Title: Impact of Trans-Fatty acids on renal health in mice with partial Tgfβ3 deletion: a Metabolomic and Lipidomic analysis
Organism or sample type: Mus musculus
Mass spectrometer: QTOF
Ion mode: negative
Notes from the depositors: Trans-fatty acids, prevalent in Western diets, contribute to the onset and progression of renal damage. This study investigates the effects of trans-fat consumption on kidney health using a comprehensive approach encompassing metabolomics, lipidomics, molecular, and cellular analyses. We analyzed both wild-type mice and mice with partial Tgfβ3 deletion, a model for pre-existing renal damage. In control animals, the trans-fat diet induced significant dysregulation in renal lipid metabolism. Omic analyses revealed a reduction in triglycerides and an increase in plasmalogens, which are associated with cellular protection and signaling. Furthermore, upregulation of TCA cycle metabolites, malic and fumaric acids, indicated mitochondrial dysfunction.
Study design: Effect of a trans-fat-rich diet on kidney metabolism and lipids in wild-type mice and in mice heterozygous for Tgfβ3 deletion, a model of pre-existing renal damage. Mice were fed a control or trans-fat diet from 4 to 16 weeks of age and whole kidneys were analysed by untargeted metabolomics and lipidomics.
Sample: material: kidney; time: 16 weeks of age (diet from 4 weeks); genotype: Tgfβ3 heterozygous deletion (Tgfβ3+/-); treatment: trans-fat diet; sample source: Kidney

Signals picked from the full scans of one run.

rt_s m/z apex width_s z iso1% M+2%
45 507.068 3.5e3 4 - - -
46 160.843 1.1e6 5 - - -
46 162.840 1.0e6 5 - - -
46 197.809 7.0e5 5 - - -
46 195.811 5.8e5 5 - - -
46 199.805 3.4e5 5 - - -
46 164.836 3.2e5 5 - - -
46 381.111 6.8e4 5 - - -
46 201.802 6.5e4 4 - - -
46 158.846 5.2e4 4 - - -
46 360.072 5.2e4 7 1 15 4
46 337.044 4.2e4 6 1 11 -
46 166.833 2.9e4 4 - - -
46 193.815 2.8e4 4 - - -
46 161.842 2.1e4 4 - - -
46 163.839 1.9e4 4 - - -
46 198.808 1.4e4 4 - - -
46 245.043 1.2e4 7 - - -
46 200.805 6.3e3 4 - - -
46 277.074 5.7e3 4 - - -
46 332.019 5.3e3 4 - - -
46 203.799 5.1e3 4 - - -
46 420.035 4.8e3 6 - - -
46 279.090 4.5e3 6 - - -
46 277.123 3.9e3 11 - - -
46 450.138 3.7e3 6 - - -
47 242.080 3.3e5 8 1 7 1
47 125.873 2.1e5 6 - - -
47 127.870 1.4e5 5 1 2 16
47 185.875 6.1e4 5 1 20 56
47 141.868 3.0e4 5 - - -
47 292.072 2.8e4 6 1 12 34
47 152.995 2.8e4 7 - - -
47 168.043 2.5e4 9 1 6 -
47 143.865 1.9e4 4 - - -
47 89.025 1.8e4 9 1 6 -
47 177.845 1.7e4 4 - - -
47 179.841 1.6e4 5 - - -
47 184.879 1.4e4 5 - - -
47 123.878 1.4e4 6 - - -
47 273.910 1.3e4 5 1 22 32
47 200.881 1.3e4 5 - - -
47 149.898 1.2e4 5 - - -
47 309.887 9.6e3 4 - - -
47 650.139 6.5e3 4 1 38 36
47 311.884 6.1e3 4 - - -
47 181.838 6.1e3 5 - - -
47 171.006 6.0e3 11 - - -
47 170.870 5.8e3 5 - - -
47 189.869 5.6e3 5 - - -
47 223.848 5.2e3 5 - - -
47 549.176 4.6e3 5 - - -
47 202.878 4.0e3 5 - - -
47 215.888 4.0e3 6 1 23 45
47 151.896 3.8e3 5 - - -
47 345.863 3.7e3 4 - - -
48 273.039 2.8e5 8 1 7 2
48 185.022 1.1e5 7 1 5 -
48 110.985 5.6e4 7 - - -
48 955.972 2.0e4 11 1 21 36
48 78.959 1.8e4 8 - - -
48 346.127 1.7e4 6 1 16 -
48 442.125 1.6e4 6 1 15 -
48 229.882 1.3e4 4 - - -
48 530.141 1.0e4 7 1 19 -
48 241.012 8.0e3 10 - - -
48 168.872 7.3e3 6 - - -
48 231.879 7.3e3 4 - - -
48 233.861 7.2e3 8 - - -
48 228.886 5.9e3 4 - - -
48 660.167 5.2e3 7 1 44 -
48 230.883 4.7e3 3 - - -
48 126.879 4.6e3 14 - - -
48 187.097 4.3e3 5 - - -
48 530.967 4.1e3 282 - - -
48 183.879 3.8e3 6 - - -
49 187.042 1.4e4 6 - - -
49 115.021 1.1e4 5 - - -
49 744.953 5.3e3 13 1 22 -
49 363.926 5.0e3 6 1 39 69
49 680.957 4.6e3 80 1 20 -
49 630.960 4.5e3 55 - - -
49 694.956 3.7e3 57 1 31 -
49 182.058 3.6e3 10 - - -
49 186.044 3.6e3 6 - - -
49 289.906 3.4e3 8 - - -
50 302.101 5.6e4 12 1 12 3
50 178.920 6.0e3 6 - - -
50 580.964 4.7e3 42 - - -
51 376.191 4.4e3 5 - - -
51 280.983 4.3e3 37 - - -
51 134.865 3.5e3 17 - - -
52 121.029 5.9e3 12 - - -
52 409.108 4.5e3 14 - - -
52 93.035 4.1e3 12 - - -
52 317.082 4.1e3 8 1 23 -
53 213.055 9.3e3 10 - - -
53 180.989 3.7e3 6 - - -
53 150.980 3.7e3 9 - - -
54 251.096 4.5e3 6 - - -
55 126.996 5.7e4 5 1 6 31
55 262.971 6.4e3 5 1 14 -
55 465.980 3.8e3 7 1 41 53
57 136.984 1.3e4 238 - - -
57 92.994 5.7e3 212 - - -
57 154.975 3.5e3 299 - - -
58 329.030 8.1e3 507 - - -
58 134.988 5.9e3 502 - - -
59 180.974 1.2e4 423 1 5 -
60 178.978 5.0e3 619 - - -
62 380.977 5.0e3 59 - - -
62 558.119 4.1e3 5 1 28 -
65 347.093 3.4e3 16 - - -
66 269.123 4.0e3 6 1 22 -
70 289.087 7.7e3 15 1 20 -
73 480.970 3.8e3 242 - - -
83 417.229 8.5e3 7 1 25 -
86 265.148 1.4e5 6 1 14 4
86 96.961 3.0e4 305 - - -
91 297.153 2.0e4 7 1 16 7
96 309.175 5.3e4 6 1 17 -
100 666.060 1.9e4 14 1 49 15
102 353.201 3.3e4 6 1 18 7
105 397.227 1.6e4 6 1 25 7
106 441.253 7.6e3 7 1 26 9
107 311.169 7.5e4 7 1 19 6
107 485.279 3.6e3 7 1 19 -
108 297.244 7.2e3 11 1 23 -
118 293.180 5.2e4 7 1 14 6
124 507.273 4.8e3 17 1 30 -
127 325.185 9.5e4 7 1 18 5
130 299.260 3.7e3 7 - - -
131 303.233 4.1e3 8 1 23 -
134 588.331 1.6e4 9 1 35 -
135 337.206 1.6e4 7 1 17 -
135 226.998 3.6e3 459 - - -
138 544.269 4.1e3 23 1 34 -
139 524.279 1.3e4 7 1 30 8
141 500.279 4.3e4 7 1 25 5
141 476.279 8.7e3 11 1 27 7
143 612.331 7.9e3 11 1 33 -
144 381.232 9.0e3 7 1 23 10
147 564.331 1.9e4 13 1 30 -
147 504.310 3.6e3 12 1 25 -
149 255.011 6.4e3 507 - - -
149 425.258 5.1e3 8 1 26 -
150 483.273 1.4e4 8 1 21 6
152 339.201 4.8e4 8 1 19 6
154 509.289 5.0e3 12 1 26 -
158 452.279 2.5e4 8 1 29 4
158 736.138 1.1e4 16 1 46 17
165 540.332 6.3e4 12 1 27 5
165 480.310 1.1e4 12 1 24 5
169 321.211 5.1e3 8 1 23 -
170 526.294 4.4e3 9 1 36 -
173 496.269 6.5e3 22 1 27 8
178 478.295 5.3e4 13 1 25 -
183 685.401 9.3e3 8 1 38 9
189 566.347 2.0e4 21 1 31 8
190 423.252 3.6e3 15 1 24 -
191 506.325 3.5e3 21 1 34 -
192 436.284 9.2e3 9 1 27 -
197 522.284 1.5e4 26 1 28 -
201 432.279 4.4e3 10 1 24 -
204 599.321 1.1e4 10 1 29 9
209 480.310 9.2e3 10 1 26 -
213 526.352 4.4e3 19 - - -
214 462.300 1.6e4 18 1 28 8
220 500.208 7.6e3 9 1 30 -
229 327.233 2.3e4 9 1 25 4
229 283.264 4.0e3 16 1 23 -
230 480.310 7.0e4 9 1 26 4
233 303.233 5.2e4 8 1 23 3
233 480.182 4.5e3 8 1 34 -
233 449.164 4.5e3 8 1 27 22
233 494.162 3.5e3 9 1 33 -
234 279.233 4.2e3 10 1 21 -
234 439.209 4.0e3 9 1 25 45
240 508.341 5.7e3 20 1 31 -
242 568.363 4.3e4 16 1 29 7
247 524.300 4.5e4 30 - - -
247 206.988 3.7e3 9 - - -
250 525.303 1.2e4 33 1 22 -
251 437.268 5.5e3 28 - - -
260 419.257 8.1e3 13 1 23 -
264 417.208 4.8e3 12 1 26 -
264 255.233 4.4e3 10 1 20 -
264 401.163 4.0e3 12 1 21 22
264 432.182 3.6e3 11 1 31 -
265 391.209 5.9e3 10 1 21 -
277 451.283 4.7e3 19 1 29 -
279 464.315 8.6e3 9 1 26 -
280 329.249 1.2e4 10 1 26 -
281 206.988 4.0e3 27 - - -
295 281.249 6.2e3 16 1 24 -
295 417.224 4.7e3 10 1 21 -
299 502.224 1.1e4 9 1 32 7
299 492.195 3.8e3 9 1 35 40
333 465.306 8.8e4 11 1 28 8
333 533.292 4.5e3 11 1 31 11
341 252.997 4.4e3 301 - - -
357 206.988 4.0e3 36 - - -
358 224.965 3.7e3 561 - - -
377 419.240 3.5e3 11 1 22 -
378 283.265 5.0e3 13 1 20 -
399 206.988 4.2e3 14 - - -
404 606.040 3.4e3 474 - - -
408 532.022 4.8e3 508 - - -
476 206.988 4.1e3 40 - - -
483 355.029 1.1e4 485 - - -
487 281.010 7.9e3 505 - - -
499 385.982 3.9e3 509 - - -
511 447.975 4.1e3 296 - - -
526 206.988 3.6e3 6 - - -
528 373.954 9.4e3 260 - - -
535 383.983 2.5e4 508 - - -
536 458.003 7.9e3 509 - - -
539 384.984 7.0e3 508 - - -
544 294.994 5.0e3 510 - - -
546 375.951 4.2e3 257 - - -
548 328.956 4.4e3 262 - - -
551 338.984 6.2e3 509 - - -
551 254.937 3.7e3 328 - - -
559 948.990 3.9e3 6 2 91 -
564 91.912 7.5e3 43 - - -
564 533.343 4.6e3 14 1 37 -
565 547.323 4.6e4 12 1 30 7
565 556.218 2.1e4 16 1 30 67
565 994.936 9.3e3 139 1 25 -
566 566.247 2.6e4 15 1 36 38
566 521.323 2.1e4 12 1 34 7
566 174.956 1.3e4 593 - - -
566 576.276 6.3e3 13 1 35 9
566 190.929 5.9e3 776 - - -
566 887.671 4.6e3 10 1 64 20
566 519.327 4.5e3 15 1 43 -
566 930.941 4.1e3 120 1 25 -
567 146.939 8.0e3 777 - - -
572 116.929 7.7e3 1044 - - -
596 338.984 6.3e3 263 - - -
598 329.030 4.9e3 180 1 34 -
602 281.010 7.1e3 238 1 22 -
603 776.499 3.4e4 15 1 41 15
610 904.600 2.1e4 14 1 50 18
624 355.029 1.0e4 228 1 27 -
632 255.011 4.0e3 230 - - -
652 922.611 7.1e3 13 1 50 20
661 220.976 4.4e3 300 - - -
667 1068.668 1.2e4 12 1 58 21
680 778.515 4.6e4 14 1 43 15
682 906.616 3.1e4 13 1 47 16
682 974.603 3.4e3 12 1 48 20
683 813.537 4.8e3 35 - - -
685 746.554 2.3e4 33 - - -
689 745.551 5.6e4 33 - - -
689 747.557 6.3e3 33 - - -
693 817.501 3.8e3 37 1 53 -
703 769.502 4.5e3 58 - - -
708 733.550 4.5e3 22 1 40 14
709 299.936 3.5e3 248 - - -
716 373.954 1.0e4 243 - - -
720 375.951 5.0e3 167 1 26 -
722 384.984 7.3e3 285 - - -
722 447.975 4.1e3 243 - - -
722 254.937 4.0e3 245 - - -
726 744.563 6.8e3 12 - - -
729 328.956 4.2e3 241 - - -
732 580.495 2.5e4 14 1 38 8
733 679.411 3.8e3 17 1 40 -
738 158.979 3.7e3 433 - - -
744 383.983 2.7e4 261 - - -
744 385.981 4.4e3 256 - - -
746 867.517 3.5e3 23 - - -
747 294.994 5.0e3 255 - - -
750 180.987 3.5e3 228 - - -
751 747.569 5.5e5 23 1 41 8
751 687.545 1.6e4 23 1 43 9
751 883.540 8.1e3 31 - - -
751 893.493 6.7e3 25 1 42 35
751 799.532 4.1e3 24 - - -
752 815.553 3.4e4 26 1 45 12
752 892.488 7.2e3 25 - - -
752 878.514 4.7e3 26 1 53 -
753 737.534 4.0e3 30 1 50 -
755 309.963 8.7e3 297 - - -
755 884.543 3.8e3 30 - - -
757 819.516 7.3e3 36 1 48 -
758 532.021 5.5e3 256 - - -
763 736.492 1.0e4 26 1 44 -
764 774.528 4.2e3 58 1 46 -
766 760.492 4.7e3 26 1 46 -
766 264.966 4.5e3 310 - - -
766 795.518 4.5e3 35 1 49 -
766 606.040 4.0e3 288 - - -
770 771.518 1.1e4 42 1 49 -
772 458.003 8.7e3 258 - - -
774 750.530 5.9e3 37 1 47 -
776 881.518 7.1e3 17 1 53 -
777 849.548 4.8e3 37 - - -
782 833.519 6.0e3 21 1 52 16
783 848.544 8.7e3 34 - - -
785 857.518 2.5e4 17 1 49 15
791 824.544 9.6e3 30 1 55 -
796 719.487 5.0e3 29 - - -
797 786.508 1.3e4 23 1 50 -
799 800.544 1.6e4 35 1 46 -
804 773.581 8.3e3 24 - - -
804 808.549 7.9e3 27 - - -
805 874.560 1.5e4 26 1 56 -
806 582.511 9.2e4 12 1 35 8
806 681.427 1.6e4 12 1 43 12
806 671.399 8.2e3 12 1 41 40
806 572.482 5.4e3 12 1 33 34
807 536.505 5.1e3 13 1 40 -
807 599.501 4.8e3 13 1 43 -
808 774.584 4.2e3 25 - - -
814 125.873 7.4e3 287 - - -
816 809.530 4.7e3 17 1 60 25
818 127.870 5.4e3 258 - - -
819 844.531 7.0e3 22 - - -
820 776.546 9.5e4 22 1 41 11
822 745.502 1.2e4 23 - - -
822 859.533 5.7e3 20 - - -
822 845.534 3.7e3 24 1 33 -
823 762.509 9.7e4 12 1 44 12
823 830.495 8.1e3 14 1 47 17
824 821.533 3.9e3 25 - - -
825 744.497 4.8e3 18 - - -
827 918.547 1.5e4 19 1 48 -
827 986.533 3.8e3 19 1 58 19
828 850.563 2.5e5 19 1 47 -
828 714.508 3.2e4 16 1 45 15
832 883.534 3.3e4 22 1 51 17
832 874.483 5.7e3 17 1 43 -
833 738.510 3.3e5 14 1 40 9
833 806.495 2.0e4 20 1 50 -
833 884.436 5.1e3 15 1 39 31
833 720.496 3.8e3 25 - - -
835 1044.932 8.0e3 277 - - -
835 883.430 4.4e3 18 - - -
836 162.983 8.7e3 834 - - -
837 192.993 6.2e3 202 - - -
838 803.565 1.1e5 31 - - -
840 962.534 4.7e3 28 - - -
841 826.563 3.4e5 26 1 46 -
841 802.563 2.5e5 31 - - -
841 834.565 3.0e4 35 1 52 -
841 870.547 1.4e4 31 - - -
841 774.538 4.5e3 33 1 37 -
842 804.567 2.6e4 31 - - -
842 894.548 1.9e4 27 1 50 -
844 773.533 8.8e3 33 - - -
844 871.550 7.3e3 31 - - -
845 904.112 3.9e3 115 - - -
845 938.534 3.5e3 32 - - -
846 206.973 1.1e4 809 - - -
846 805.569 5.5e3 32 - - -
850 902.113 6.1e3 125 - - -
850 822.561 3.6e3 25 - - -
851 783.500 8.3e3 28 - - -
852 770.513 2.7e4 20 1 59 -
854 782.497 1.8e4 26 - - -
854 810.564 9.3e3 23 1 58 -
854 118.993 4.2e3 207 - - -
855 843.540 9.2e3 16 1 60 -
855 903.113 4.6e3 133 - - -
857 788.525 1.2e5 13 1 44 12
857 721.502 1.3e4 23 - - -
857 856.511 8.1e3 14 1 57 17
860 876.575 2.6e4 31 1 54 -
860 775.597 1.9e4 14 1 48 13
860 860.580 7.2e3 36 1 52 21
860 690.508 4.2e3 12 1 43 -
863 740.524 8.5e4 20 1 42 11
868 781.569 6.4e3 27 1 19 -
868 911.455 4.2e3 27 1 59 -
869 778.563 3.6e5 27 1 40 9
869 909.446 7.6e3 24 - - -
870 846.547 1.8e4 30 1 44 14
870 900.498 9.2e3 25 1 50 19
871 764.527 6.0e5 24 1 47 10
871 832.511 3.7e4 27 1 47 13
871 914.533 4.7e3 32 - - -
872 149.008 7.5e3 438 - - -
873 910.451 8.7e3 25 - - -
873 718.538 6.3e3 39 - - -
878 897.566 3.8e3 31 1 37 -
881 828.577 1.1e5 29 1 44 -
883 746.514 8.0e4 14 - - -
883 896.562 6.6e3 32 - - -
883 814.501 5.5e3 16 1 82 -
885 920.562 1.0e4 32 1 58 -
887 852.578 1.7e5 32 1 48 -
887 808.513 4.0e4 28 1 44 14
887 762.565 1.6e4 29 1 42 -
887 752.524 6.1e3 13 1 43 19
888 747.518 8.3e4 22 - - -
890 165.041 4.6e3 223 - - -
891 909.549 1.2e4 17 1 57 19
893 722.514 1.4e5 13 1 42 -
